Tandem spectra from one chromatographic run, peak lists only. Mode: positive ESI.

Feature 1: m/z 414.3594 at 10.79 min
strong (>30%): 414.361
medium (5-30%): 65.011 117.983 130.015 164.078 179.104 191.029 191.106 202.092 220.008 223.000 223.088 229.066 295.138 301.127 327.221 358.319
weak (<5%): 93.989 111.036 148.016 184.881 194.005 243.118 244.117 244.160 251.108 267.109 276.078 305.173 344.208 345.133 345.227 364.669 371.166 375.233 408.734

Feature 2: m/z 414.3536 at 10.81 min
strong (>30%): 414.353
medium (5-30%): 90.972 119.083 134.089 168.056 173.014 184.881 189.037 191.095 203.100 213.000 217.075 233.045 253.131 256.953 257.215 259.099 271.015 274.126 278.057 282.059 287.146 287.213 299.162 313.106 327.165 331.151 345.227 353.274 356.281 369.279 372.234 376.214 398.314 402.052 412.426

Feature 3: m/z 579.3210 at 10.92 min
strong (>30%): 579.319
medium (5-30%): 121.093 141.045 156.975 180.866 184.056 211.022 217.052 218.080 221.008 228.962 230.973 231.064 237.015 237.968 238.876 241.029 243.070 253.051 267.013 273.177 310.213 315.170 316.186 327.203 351.101 374.202 445.058 465.399 485.435 532.086 540.233 575.036 576.408 577.341 577.384

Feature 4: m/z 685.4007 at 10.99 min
strong (>30%): 685.399
medium (5-30%): 137.032 174.980 182.066 224.907 237.094 242.896 279.010 327.203 333.199 345.219 351.220 351.704 371.231 371.710 373.223 380.217 400.242 407.067 437.753 462.183 467.785 468.168 549.233 554.318 555.859 562.831 683.376
weak (<5%): 244.174 345.178 439.202 496.295

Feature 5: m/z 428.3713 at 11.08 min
strong (>30%): 428.372
medium (5-30%): 158.961 160.062 174.990 183.051 194.012 225.074 259.075 273.243 287.141 301.135 315.174 319.248 327.208 344.388 371.170 383.169 383.266 410.243 426.357
weak (<5%): 87.972 102.098 149.088 184.023 226.940 227.035 233.067 253.189 271.163 287.211 317.166 325.189 326.201 343.209 404.006 412.350

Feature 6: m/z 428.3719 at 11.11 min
strong (>30%): 428.371
medium (5-30%): 90.971 158.955 162.996 176.065 178.086 189.011 201.010 226.937 231.170 233.067 239.043 246.929 247.035 255.056 255.101 264.130 269.066 273.129 291.069 294.922 295.082 315.188 325.197 327.221 335.301 336.307 355.137 361.258 368.152 380.226 380.347 400.654 412.349 425.261 426.299

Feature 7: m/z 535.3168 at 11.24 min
strong (>30%): 535.321
medium (5-30%): 91.052 123.042 158.955 161.025 162.995 183.060 184.978 185.889 190.948 205.047 209.112 211.039 228.954 244.999 255.016 261.039 277.090 321.111 327.221 327.325 329.238 343.087 343.216 351.221 357.132 367.115 379.063 380.113 436.077 449.197 478.147 489.182 491.242 492.238 496.831

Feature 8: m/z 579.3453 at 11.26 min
strong (>30%): 579.344
medium (5-30%): 90.975 95.958 148.985 156.040 193.822 221.008 233.086 248.016 255.065 273.184 279.007 286.902 309.074 313.141 327.223 328.229 341.232 345.231 356.071 357.205 369.089 373.228 374.238 377.967 399.173 412.282 417.221 438.245 441.254 443.183 445.076 446.831 515.050 576.344 577.410

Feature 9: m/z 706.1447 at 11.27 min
strong (>30%): 706.137
medium (5-30%): 90.975 115.077 148.987 157.122 184.891 193.126 233.080 246.113 295.153 313.201 313.697 322.111 327.039 346.944 351.219 380.247 380.736 380.763 381.791 401.181 403.190 409.799 434.081 445.294 467.310 496.840 525.850 583.884 613.445 622.443 669.273 679.448 703.456 703.944 704.295

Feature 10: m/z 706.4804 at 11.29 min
strong (>30%): 706.487
medium (5-30%): 140.066 157.120 158.965 186.127 232.987 244.163 273.192 275.177 295.948 313.199 351.039 373.230 380.754 389.163 389.253 409.770 435.282 438.293 440.974 496.831 503.310 525.354 541.243 554.368 562.382 563.356 568.110 569.312 612.425 622.423 641.437 661.458 701.201 703.463 704.199

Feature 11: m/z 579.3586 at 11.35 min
strong (>30%): 579.360
medium (5-30%): 90.976 95.049 128.954 175.002 183.069 233.080 248.017 251.016 255.059 272.181 313.241 315.148 317.743 327.223 328.231 332.141 372.210 373.244 379.088 379.161 399.128 445.192 446.069 447.271 457.129 493.290 494.298 515.081 515.356 539.358 542.340 549.316 576.892 577.407 577.727

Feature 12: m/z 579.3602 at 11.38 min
strong (>30%): 579.361
medium (5-30%): 121.062 140.062 155.039 173.031 214.088 216.074 219.062 221.046 249.008 255.056 255.099 273.058 303.139 315.015 315.158 319.135 321.255 327.235 341.996 343.238 344.992 357.209 373.167 373.236 399.114 407.208 408.835 428.307 445.056 492.044 537.409 575.400 576.421 577.331 577.483

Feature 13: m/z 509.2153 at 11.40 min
strong (>30%): 327.235
medium (5-30%): 90.978 102.096 108.052 123.046 140.071 148.986 161.100 187.157 197.025 203.028 217.083 226.964 228.080 247.092 256.263 273.207 283.268 287.165 315.196 322.051 328.237 329.243 343.225 371.239 372.264 373.202 373.239 376.206 420.192 506.337 506.486 507.237 507.344 507.486 507.532

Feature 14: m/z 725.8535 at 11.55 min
strong (>30%): 725.857
medium (5-30%): 99.083 115.094 117.099 157.129 184.982 193.016 206.141 233.088 244.176 322.148 322.712 351.738 389.005 390.265 409.280 438.801 466.807 467.327 468.333 477.189 487.076 497.352 504.306 505.342 557.712 582.397 685.448 686.470 706.823

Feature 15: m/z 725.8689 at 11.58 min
strong (>30%): 725.866
medium (5-30%): 90.978 99.082 140.068 158.973 215.177 245.081 268.043 288.177 315.207 316.220 331.232 347.016 347.168 350.249 351.249 379.270 380.766 401.276 408.428 438.812 447.311 447.338 455.199 496.362 497.358 497.883 503.407 521.348 589.760 621.461 661.825 671.490 675.550 687.471 720.557

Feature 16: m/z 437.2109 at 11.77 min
strong (>30%): 437.211
medium (5-30%): 90.982 136.023 137.065 158.969 163.006 178.100 195.001 208.037 214.268 215.997 217.036 220.025 221.064 223.173 227.033 229.119 231.101 235.070 241.064 255.078 256.104 267.084 299.128 301.226 302.193 325.221 327.098 327.240 349.178 371.195 373.255 375.238 388.292 434.391 435.343

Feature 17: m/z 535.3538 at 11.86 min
strong (>30%): 535.354
medium (5-30%): 90.984 111.048 120.992 132.100 135.092 144.930 163.001 163.022 170.064 199.005 203.044 219.064 226.177 239.071 245.133 248.174 253.125 277.114 296.189 301.192 301.982 354.998 357.001 374.254 375.262 397.221 398.259 399.208 401.292 439.129 459.097 506.306 520.926 532.382 532.425

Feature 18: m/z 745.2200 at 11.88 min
strong (>30%): 745.211
medium (5-30%): 140.070 191.860 215.154 247.849 251.042 267.191 295.044 309.040 327.245 342.245 342.745 343.261 351.743 363.169 372.261 374.281 379.251 380.269 403.096 429.291 433.039 447.317 467.332 467.828 525.377 565.112 578.125 584.457 586.097 612.454 680.520 720.515 728.520 743.436 743.520

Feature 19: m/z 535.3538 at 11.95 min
strong (>30%): 535.352
medium (5-30%): 147.078 155.048 158.027 163.017 184.079 184.989 210.009 221.013 223.899 245.124 262.053 276.721 280.028 293.094 294.256 295.065 302.166 303.096 315.154 315.211 329.223 343.239 344.239 354.287 392.182 399.813 401.211 402.301 407.224 442.222 472.959 474.183 489.236 490.380 533.417

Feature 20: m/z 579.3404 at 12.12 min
strong (>30%): 579.340
medium (5-30%): 90.980 116.020 132.986 139.032 141.046 141.062 148.963 158.962 164.917 199.055 214.105 217.076 226.218 226.939 241.035 255.046 255.136 284.014 305.231 317.083 327.223 341.195 343.222 353.234 357.201 374.243 391.174 393.174 401.137 445.159 515.048 555.192 576.416 577.220 577.344

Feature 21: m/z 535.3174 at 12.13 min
strong (>30%): 535.317
medium (5-30%): 125.092 147.000 149.133 153.045 163.004 175.034 188.022 217.038 227.026 230.991 255.058 261.102 271.145 290.165 291.331 292.985 301.204 315.178 317.685 328.227 342.129 343.214 351.159 353.234 355.255 365.215 381.139 386.295 450.219 459.811 460.817 507.273 513.223 517.253 533.349

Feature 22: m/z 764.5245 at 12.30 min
strong (>30%): 764.528
medium (5-30%): 99.084 157.099 215.142 221.004 345.145 355.005 373.226 377.231 391.912 409.264 410.285 437.262 438.283 438.785 455.035 467.312 467.351 467.813 493.218 496.326 496.834 512.682 514.313 524.332 524.843 555.369 574.895 609.392 612.394 622.421 662.464 679.438 721.484 761.544 761.773

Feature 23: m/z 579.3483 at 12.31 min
strong (>30%): 579.352
medium (5-30%): 119.017 128.984 130.160 133.064 136.050 140.070 162.992 172.129 214.091 216.059 218.088 221.007 233.066 237.276 262.908 275.200 315.194 318.995 327.228 328.230 329.230 365.984 373.234 383.131 393.204 404.371 406.108 413.157 438.206 444.206 445.078 445.179 489.297 506.283 552.361

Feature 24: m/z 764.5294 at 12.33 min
strong (>30%): 764.526
medium (5-30%): 54.917 216.948 226.063 313.206 322.703 332.235 389.253 409.267 415.938 417.090 437.795 438.287 438.789 447.288 467.296 468.298 496.826 503.658 507.345 511.149 516.340 554.865 563.368 583.388 603.407 612.427 612.898 621.424 661.974 680.464 718.041 747.241 753.509 760.658

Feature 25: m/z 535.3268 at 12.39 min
strong (>30%): 535.327
medium (5-30%): 127.039 129.987 175.119 191.020 193.012 199.063 217.020 226.011 228.973 239.133 243.134 245.120 245.225 259.273 271.131 296.932 297.134 320.141 327.205 328.209 328.973 329.212 331.339 345.232 354.240 355.195 399.249 401.186 405.201 447.273 463.332 466.062 479.199 489.324 495.834

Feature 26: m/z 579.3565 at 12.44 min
strong (>30%): 579.355
medium (5-30%): 90.974 139.038 158.964 175.004 180.061 219.061 221.001 232.077 236.030 251.022 255.066 279.022 288.127 305.131 307.867 315.200 328.230 328.989 341.208 343.157 351.232 373.236 374.234 374.876 397.093 405.227 420.254 421.339 435.157 453.222 513.264 519.480 576.418 577.335 577.405

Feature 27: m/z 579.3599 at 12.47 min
strong (>30%): 579.359
medium (5-30%): 121.104 123.041 143.099 145.905 158.969 163.002 213.013 213.106 255.058 269.104 275.085 288.114 307.073 316.020 325.204 328.234 329.241 341.238 343.243 356.986 358.212 372.180 373.231 397.209 411.116 418.062 425.185 437.908 441.217 445.197 447.192 508.278 509.426 545.299 577.341

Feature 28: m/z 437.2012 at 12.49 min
strong (>30%): 437.201
medium (5-30%): 158.965 163.003 167.992 174.023 184.987 193.127 195.997 207.027 208.018 213.124 223.132 226.079 226.955 231.064 233.094 235.101 241.045 242.294 255.065 257.107 268.114 301.149 301.184 303.124 309.140 314.172 315.195 320.002 323.179 326.227 338.242 371.162 392.387 393.116 399.201

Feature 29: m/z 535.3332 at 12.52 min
strong (>30%): 535.336
medium (5-30%): 140.070 162.998 164.015 185.164 190.910 193.009 232.994 255.049 268.066 268.975 271.115 301.209 305.210 310.934 316.008 323.222 329.074 333.086 336.089 337.165 351.224 359.031 365.166 367.263 408.788 418.255 421.147 423.222 437.827 449.227 460.842 466.342 471.171 491.291 533.360

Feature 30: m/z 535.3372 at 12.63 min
strong (>30%): 535.339
medium (5-30%): 90.978 122.076 158.073 158.971 176.058 187.042 194.097 213.019 217.168 228.145 235.134 243.031 255.067 261.078 262.081 289.118 291.184 301.063 305.060 325.219 336.194 343.225 351.078 356.274 364.186 367.818 373.014 373.245 391.250 444.344 446.333 449.239 465.188 489.307 533.345

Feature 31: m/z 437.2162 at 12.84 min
strong (>30%): 437.213
medium (5-30%): 118.975 146.987 156.898 163.005 174.997 179.116 184.985 201.049 203.075 206.030 231.011 231.105 233.091 235.038 255.069 257.153 282.102 293.126 303.133 306.209 307.271 313.167 325.223 327.242 352.098 365.252 366.191 368.172 371.192 371.261 377.198 390.334 393.242 435.238 435.340

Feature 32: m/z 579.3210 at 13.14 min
strong (>30%): 579.318
medium (5-30%): 155.023 165.158 184.879 202.068 213.137 217.026 217.062 232.989 233.016 245.023 248.843 255.040 255.084 261.098 276.135 287.127 293.968 301.128 327.208 328.214 341.178 343.204 347.193 373.079 373.216 374.216 376.196 395.159 395.211 447.266 447.333 460.159 509.185 532.396 576.400

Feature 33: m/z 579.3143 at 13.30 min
strong (>30%): 579.312
medium (5-30%): 110.999 140.039 140.060 141.057 162.988 163.139 193.006 213.004 220.986 228.995 232.968 241.026 248.985 250.999 253.025 255.043 257.800 264.935 307.052 312.138 317.003 327.210 328.212 333.094 343.206 363.197 373.212 441.454 443.126 466.011 469.239 489.221 507.360 533.181 577.305

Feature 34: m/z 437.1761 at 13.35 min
strong (>30%): 437.173
medium (5-30%): 77.001 104.989 134.998 139.089 162.992 169.081 170.992 175.037 183.064 190.004 206.183 213.125 226.053 233.040 235.011 253.952 255.041 271.117 300.161 301.038 301.159 303.069 303.107 321.147 325.188 327.215 354.083 367.101 367.171 371.140 371.216 372.247 375.167 389.282 393.258

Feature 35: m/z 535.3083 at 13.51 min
strong (>30%): 535.307
medium (5-30%): 158.962 166.994 178.985 184.096 198.991 200.061 204.034 206.980 212.986 225.092 232.889 246.069 257.277 282.054 301.203 316.173 327.268 329.040 329.163 335.010 343.213 353.229 354.979 365.293 371.846 387.212 399.076 424.130 431.307 485.723 489.212 528.491 532.296 532.367 533.401

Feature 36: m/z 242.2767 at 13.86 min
strong (>30%): 100.110 142.155 186.216 242.275
medium (5-30%): 99.985 114.952 116.951 116.970 126.032 128.139 129.146 130.155 132.965 133.975 143.159 146.987 156.883 168.053 170.962 184.200 187.217 198.216 200.068 210.878 215.119 216.109 217.127 217.151
weak (<5%): 230.053

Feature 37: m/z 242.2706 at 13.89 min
strong (>30%): 100.105 142.152 143.158 186.213 242.270
medium (5-30%): 95.078 97.985 108.040 112.984 114.951 128.133 129.951 130.153 131.159 140.973 142.184 144.149 146.021 147.068 150.175 167.050 184.101 184.198 184.219 185.923 187.216 197.066 198.220 228.879 230.066

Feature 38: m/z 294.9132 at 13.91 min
strong (>30%): 115.954 117.950 211.940
medium (5-30%): 90.966 97.026 116.962 117.988 119.944 132.070 133.918 133.971 137.911 140.992 147.064 148.071 149.004 149.057 158.949 158.976 158.996 160.995 175.064 177.005 184.083 184.182 192.094 194.078 208.897 213.921 229.942 247.943 252.082 254.261 281.127 282.094 293.199

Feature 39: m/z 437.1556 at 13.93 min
strong (>30%): 437.158
medium (5-30%): 134.999 157.054 162.986 174.974 180.957 226.068 231.077 235.001 242.269 251.042 251.105 255.038 267.059 274.191 282.005 298.067 299.100 301.119 301.150 313.102 321.130 322.239 325.190 326.176 341.139 357.116 368.918 371.024 371.130 375.160 375.294 401.201 411.128 435.074 435.290

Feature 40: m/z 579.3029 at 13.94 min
strong (>30%): 579.298
medium (5-30%): 91.914 109.091 120.978 132.926 148.980 151.911 155.051 156.062 162.001 170.050 184.969 195.999 207.000 212.021 215.007 243.068 246.062 248.980 255.038 273.014 327.195 328.205 339.023 355.953 373.194 374.203 438.247 443.121 468.098 485.332 486.963 493.207 507.305 515.008 577.300

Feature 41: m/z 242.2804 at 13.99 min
strong (>30%): 142.156 242.280
medium (5-30%): 100.110 101.112 130.157 143.160 184.203 185.208 186.220 187.219
weak (<5%): 83.938 84.864 138.070 148.081 191.004 225.121

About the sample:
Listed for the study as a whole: Staphylococcus aureus, Staphylococcus haemolyticus, Acinetobacter pittii, Pantoea conspicua
Mass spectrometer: maXis
This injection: extract: 50% methanol; method: C18 reversed phase, positive mode, maXis Impact; material: bacterial isolate extract
Project: Metabolome vs Metagenome Project
